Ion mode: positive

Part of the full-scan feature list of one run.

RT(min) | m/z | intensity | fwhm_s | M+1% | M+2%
17.74 | 550.516 | 2.1e2 | 9 | - | -
17.74 | 536.500 | 2.0e2 | 31 | - | -
17.74 | 485.390 | 1.9e2 | 24 | - | -
17.74 | 506.452 | 1.8e2 | 33 | - | -
17.74 | 560.498 | 1.8e2 | 41 | - | -
17.75 | 543.458 | 2.7e2 | 119 | - | -
17.75 | 614.514 | 2.4e2 | 13 | - | -
17.75 | 479.430 | 2.4e2 | 47 | - | -
17.75 | 440.368 | 2.4e2 | 15 | - | -
17.75 | 454.389 | 2.3e2 | 4 | - | -
17.75 | 527.441 | 2.1e2 | 7 | - | -
17.75 | 534.487 | 2.0e2 | 14 | - | -
17.75 | 410.353 | 2.0e2 | 39 | - | -
17.75 | 473.379 | 1.9e2 | 48 | - | -
17.75 | 628.551 | 1.8e2 | 4 | - | -
17.76 | 519.459 | 3.2e2 | 23 | - | -
17.76 | 547.488 | 2.6e2 | 28 | - | -
17.76 | 601.519 | 2.5e2 | 11 | - | -
17.76 | 615.520 | 2.3e2 | 29 | - | -
17.76 | 564.531 | 2.2e2 | 7 | - | -
17.76 | 599.518 | 2.0e2 | 14 | - | -
17.76 | 577.535 | 1.9e2 | 5 | - | -
17.77 | 523.488 | 2.7e2 | 19 | - | -
17.77 | 509.474 | 2.6e2 | 17 | - | -
17.77 | 593.533 | 2.6e2 | 9 | - | -
17.77 | 571.483 | 2.6e2 | 41 | - | -
17.77 | 489.411 | 2.5e2 | 6 | - | -
17.77 | 495.458 | 2.5e2 | 15 | - | -
17.77 | 575.508 | 2.2e2 | 4 | - | -
17.77 | 524.497 | 2.0e2 | 6 | - | -
17.77 | 496.455 | 2.0e2 | 5 | - | -
17.77 | 541.453 | 2.0e2 | 19 | - | -
17.77 | 629.536 | 1.7e2 | 6 | - | -
17.77 | 532.472 | 1.7e2 | 5 | - | -
17.77 | 531.455 | 3.4e2 | 17 | - | -
17.77 | 517.443 | 3.1e2 | 63 | - | -
17.77 | 545.475 | 2.8e2 | 45 | - | -
17.77 | 579.523 | 2.7e2 | 3 | - | -
17.77 | 475.399 | 2.7e2 | 66 | - | -
17.77 | 700.571 | 2.6e2 | 4 | - | -
